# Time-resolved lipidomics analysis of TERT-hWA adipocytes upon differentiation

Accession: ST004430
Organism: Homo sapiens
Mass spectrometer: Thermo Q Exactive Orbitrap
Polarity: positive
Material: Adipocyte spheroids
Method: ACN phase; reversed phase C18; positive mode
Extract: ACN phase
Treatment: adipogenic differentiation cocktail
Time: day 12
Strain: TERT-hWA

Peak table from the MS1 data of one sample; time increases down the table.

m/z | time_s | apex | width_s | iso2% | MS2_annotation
265.1436 | 100 | 7.4e5 | 8 | - | C15H21O4+
400.2122 | 100 | 4.8e5 | 11 | - |
414.2649 | 100 | 3.3e5 | 11 | - |
369.3474 | 100 | 2.1e5 | 11 | - |
313.1283 | 103 | 1.0e6 | 11 | - |
358.2249 | 103 | 9.7e5 | 11 | - |
372.2169 | 103 | 5.7e5 | 11 | - |
357.1476 | 103 | 4.3e5 | 13 | - |
400.2484 | 103 | 3.3e5 | 11 | - |
358.1514 | 103 | 2.3e5 | 16 | - |
313.1679 | 106 | 2.2e5 | 13 | - |
576.4116 | 108 | 2.5e5 | 11 | - |
416.2680 | 108 | 2.3e5 | 8 | - |
504.3208 | 111 | 3.0e5 | 8 | - |
548.3470 | 111 | 2.8e5 | 8 | - |
463.3437 | 111 | 2.8e5 | 11 | - |
460.2945 | 111 | 2.4e5 | 11 | - |
592.3734 | 111 | 2.3e5 | 8 | - |
533.3852 | 111 | 2.1e5 | 8 | - |
279.1594 | 114 | 1.4e7 | 11 | 1 | C16H23O4+
324.2172 | 114 | 1.0e7 | 11 | 1 | C18H30NO4+
301.1414 | 114 | 4.7e6 | 11 | - |
267.1723 | 114 | 3.8e6 | 11 | 1 | C12H28O4P+
312.2302 | 114 | 1.4e6 | 13 | - |
317.1153 | 114 | 4.9e5 | 11 | - |
441.3303 | 114 | 2.9e5 | 11 | - |
355.2247 | 114 | 2.9e5 | 8 | - |
399.1787 | 114 | 2.2e5 | 8 | - |
532.3850 | 114 | 2.1e5 | 11 | - |
399.2512 | 116 | 1.0e7 | 8 | 3 | C18H40O7P+
444.3091 | 116 | 3.5e6 | 8 | 4 |
406.2804 | 116 | 3.5e6 | 11 | - |
383.2044 | 116 | 1.8e6 | 11 | - | C18H32NaO7+
378.2490 | 116 | 1.2e6 | 11 | - |
361.2222 | 116 | 1.2e6 | 11 | - | Tributyl citrate, C18H32O7 [M+H]+
421.2331 | 116 | 5.5e5 | 8 | - |
371.3271 | 116 | 3.5e5 | 11 | - | C21H43N2O3+
259.1908 | 116 | 3.4e5 | 11 | - |
304.2486 | 116 | 2.9e5 | 11 | - |
419.3170 | 116 | 2.9e5 | 11 | - |
273.1852 | 119 | 7.3e5 | 11 | - |
300.2901 | 119 | 4.7e5 | 16 | - |
318.2431 | 119 | 4.0e5 | 11 | - |
776.5740 | 119 | 4.0e5 | 11 | - |
732.5477 | 122 | 5.6e5 | 11 | - |
688.5213 | 124 | 8.0e5 | 13 | - |
426.3217 | 124 | 2.6e5 | 16 | - |
414.1834 | 127 | 5.1e5 | 21 | - |
352.3061 | 127 | 4.1e5 | 13 | - |
371.1630 | 127 | 2.8e5 | 16 | - |
468.3092 | 127 | 2.3e5 | 13 | - | LPC 14:0, C22H46NO7P [M+H]+
644.4951 | 130 | 9.7e5 | 13 | 8 |
332.3314 | 130 | 3.6e5 | 13 | - | C23H42N [M]+
322.2954 | 130 | 2.9e5 | 19 | - |
482.3696 | 130 | 2.8e5 | 13 | - | C24H52NO8+
600.4688 | 132 | 1.5e6 | 11 | 7 |
308.2798 | 132 | 1.2e6 | 11 | - |
336.3110 | 132 | 7.8e5 | 13 | - |
291.2532 | 132 | 7.5e5 | 11 | - |
678.4794 | 132 | 4.0e5 | 13 | - |
556.4426 | 135 | 1.9e6 | 11 | 6 |
374.2692 | 135 | 3.7e5 | 8 | - |
329.2112 | 135 | 3.6e5 | 11 | - |
438.3431 | 135 | 3.1e5 | 11 | - | C22H48NO7+
434.1702 | 135 | 2.6e5 | 11 | - |
494.3247 | 138 | 2.9e6 | 16 | 4 |
634.4531 | 138 | 6.5e5 | 13 | 8 |
292.2848 | 138 | 5.0e5 | 13 | - |
264.2536 | 138 | 3.0e5 | 13 | - | C14H34NO3+
394.3167 | 138 | 2.7e5 | 11 | - |
512.4163 | 140 | 2.1e6 | 11 | 5 | C26H58NO8+
590.4268 | 140 | 1.0e6 | 11 | 7 |
452.2777 | 140 | 8.4e5 | 11 | - | LPE 16:1, C21H42NO7P [M+H]+
468.3900 | 143 | 2.4e6 | 11 | - |
546.4008 | 143 | 1.3e6 | 13 | - | C29H56NO8+
448.2910 | 143 | 1.2e6 | 11 | - |
403.2330 | 143 | 6.8e5 | 11 | - |
425.2150 | 143 | 5.1e5 | 11 | - |
424.3637 | 148 | 2.4e6 | 11 | 3 |
502.3745 | 148 | 1.6e6 | 11 | - |
463.3433 | 148 | 2.2e5 | 11 | - |
458.3483 | 151 | 1.7e6 | 13 | - |
373.2378 | 151 | 5.9e5 | 11 | - |
486.3797 | 151 | 2.5e5 | 13 | - |
441.3306 | 151 | 2.2e5 | 11 | - |
380.3374 | 154 | 1.8e6 | 13 | - |
326.3784 | 154 | 1.8e6 | 13 | - |
408.3689 | 154 | 4.6e5 | 13 | - |
363.3108 | 154 | 2.3e5 | 11 | - |
419.3170 | 154 | 2.3e5 | 11 | - |
414.3220 | 156 | 1.9e6 | 11 | - |
314.3420 | 156 | 1.6e6 | 13 | - |
364.3425 | 156 | 6.4e5 | 13 | - |
442.3533 | 156 | 5.9e5 | 11 | - |
776.5740 | 156 | 3.0e5 | 11 | - | C38H82NO14+
319.2847 | 156 | 2.6e5 | 13 | - |
398.2332 | 156 | 2.2e5 | 11 | - |
353.2674 | 156 | 2.2e5 | 13 | - |
336.3110 | 159 | 1.3e6 | 13 | - |
732.5477 | 159 | 4.0e5 | 13 | - | C36H78NO13+
370.2955 | 162 | 3.5e6 | 11 | 3 | C21H40NO4+
398.3269 | 162 | 2.1e6 | 13 | - |
482.3249 | 162 | 1.2e6 | 16 | 5 |
388.2615 | 162 | 5.7e5 | 8 | - |
320.3163 | 162 | 4.0e5 | 16 | - |
375.2509 | 162 | 2.6e5 | 11 | - |
331.2245 | 164 | 1.9e6 | 13 | - |
354.3005 | 164 | 1.9e6 | 13 | - |
326.2692 | 164 | 1.7e6 | 13 | - | C19H36NO3+
343.2035 | 164 | 6.4e5 | 11 | - | C18H32O4P+
284.3315 | 164 | 5.4e5 | 19 | - |
688.5214 | 164 | 5.0e5 | 11 | - |
644.4952 | 167 | 7.4e5 | 11 | - |
450.3221 | 170 | 6.0e5 | 11 | - |
452.3378 | 170 | 3.7e5 | 13 | - |
422.2907 | 170 | 3.2e5 | 16 | - |
600.4691 | 172 | 8.2e5 | 11 | - | Polidocanol, C30H62O10 [M+NH4]+
556.4429 | 175 | 1.2e6 | 11 | - |
408.2305 | 178 | 8.4e5 | 13 | - |
251.0471 | 178 | 3.9e5 | 16 | - |
363.1723 | 178 | 2.3e5 | 16 | - |
512.4167 | 180 | 1.5e6 | 11 | - | C26H58NO8+
402.3584 | 180 | 7.4e5 | 11 | - |
468.3903 | 186 | 1.6e6 | 11 | - |
424.3639 | 191 | 1.7e6 | 11 | - |
530.3489 | 191 | 4.7e5 | 8 | - |
502.3173 | 191 | 2.2e5 | 8 | - |
380.3373 | 196 | 1.7e6 | 11 | - |
508.1893 | 196 | 4.0e5 | 11 | - |
480.1578 | 196 | 3.0e5 | 11 | - |
376.3188 | 196 | 2.5e5 | 13 | - |
363.3106 | 196 | 2.5e5 | 11 | - |
399.3950 | 196 | 2.4e5 | 16 | - |
496.3404 | 199 | 4.5e6 | 16 | 4 | LPC 16:0, C24H50NO7P [M+H]+
334.3318 | 199 | 3.7e5 | 61 | 54 |
306.3005 | 199 | 3.6e5 | 72 | - |
289.2740 | 199 | 2.9e5 | 58 | - |
518.3228 | 199 | 2.3e5 | 16 | - | LPC 16:0, C24H50NO7P [M+Na]+
529.4000 | 202 | 4.1e7 | 16 | 5 | C32H53N2O4+
551.3817 | 202 | 2.6e6 | 16 | 4 |
336.3109 | 202 | 1.8e6 | 13 | - |
364.3422 | 202 | 9.0e5 | 13 | - |
319.2844 | 202 | 6.2e5 | 11 | - |
619.3692 | 202 | 3.1e5 | 16 | - |
528.3940 | 204 | 2.6e6 | 16 | - |
522.3565 | 204 | 1.5e6 | 16 | 5 | LPC 18:1, C26H52NO7P [M+H]+
450.3219 | 204 | 5.5e5 | 13 | - |
454.2932 | 204 | 5.5e5 | 11 | - |
350.3268 | 204 | 5.4e5 | 99 | 99 | C19H44NO4+
397.3793 | 204 | 4.0e5 | 13 | - |
374.3032 | 204 | 3.4e5 | 16 | - |
422.2906 | 204 | 2.8e5 | 16 | - |
482.4058 | 207 | 5.7e5 | 72 | - |
378.3582 | 207 | 2.3e5 | 101 | - |
487.3531 | 210 | 2.2e6 | 10 | 5 |
320.3161 | 210 | 9.3e5 | 10 | - |
275.2584 | 210 | 9.2e5 | 10 | - |
292.2848 | 210 | 8.2e5 | 10 | - |
480.3092 | 210 | 3.9e5 | 13 | - | LPE 18:1, C23H46NO7P [M+H]+
297.2405 | 210 | 3.7e5 | 10 | - |
359.2219 | 212 | 4.8e6 | 10 | - | C22H31O4+
404.2800 | 212 | 1.7e6 | 10 | - |
315.2321 | 212 | 1.5e6 | 10 | - |
438.3795 | 212 | 6.6e5 | 80 | 4 | C23H52NO6+
254.2481 | 212 | 4.7e5 | 10 | - |
420.3326 | 212 | 2.2e5 | 10 | - |
682.3640 | 218 | 8.3e5 | 11 | - |
654.3327 | 218 | 7.5e5 | 13 | - |
394.3532 | 218 | 5.9e5 | 82 | - | C21H48NO5+
535.3062 | 218 | 4.1e5 | 8 | - |
517.2956 | 218 | 2.5e5 | 11 | - |
429.2618 | 218 | 2.5e5 | 13 | - |
360.3110 | 220 | 6.5e5 | 11 | - |
315.2531 | 220 | 4.5e5 | 11 | - | Dibutyl sebacate, C18H34O4 [M+H]+
332.2797 | 220 | 3.0e5 | 11 | - |
337.2353 | 220 | 2.4e5 | 11 | - |
380.2798 | 223 | 1.2e6 | 11 | - |
335.2218 | 223 | 1.0e6 | 11 | - |
357.2039 | 223 | 4.9e5 | 11 | - |
342.3733 | 231 | 4.3e5 | 13 | - |
436.2619 | 231 | 3.2e5 | 21 | - |
672.5264 | 236 | 2.7e5 | 13 | - |
312.3627 | 236 | 2.4e5 | 32 | - |
438.2986 | 236 | 2.2e5 | 11 | - | C21H45NO6P+
404.3012 | 239 | 3.8e7 | 11 | 3 |
432.3324 | 239 | 3.1e7 | 11 | 4 |
409.2563 | 239 | 1.6e7 | 11 | 3 |
425.2304 | 239 | 4.4e6 | 11 | 6 |
271.1905 | 239 | 3.0e6 | 11 | - | C15H27O4+
418.3166 | 239 | 6.9e5 | 8 | - |
499.3423 | 241 | 4.5e6 | 11 | 6 | C31H47O5+
544.4003 | 241 | 3.8e6 | 11 | 8 |
481.3318 | 241 | 8.2e5 | 11 | - | C31H45O4+
521.3243 | 241 | 7.9e5 | 11 | - |
628.5001 | 241 | 4.0e5 | 13 | - |
470.3249 | 244 | 2.4e5 | 11 | - |
367.2272 | 247 | 9.2e5 | 13 | - | C24H31O3+
374.2693 | 247 | 7.3e5 | 8 | - |
584.4740 | 247 | 4.8e5 | 13 | - |
402.3009 | 247 | 4.8e5 | 8 | - |
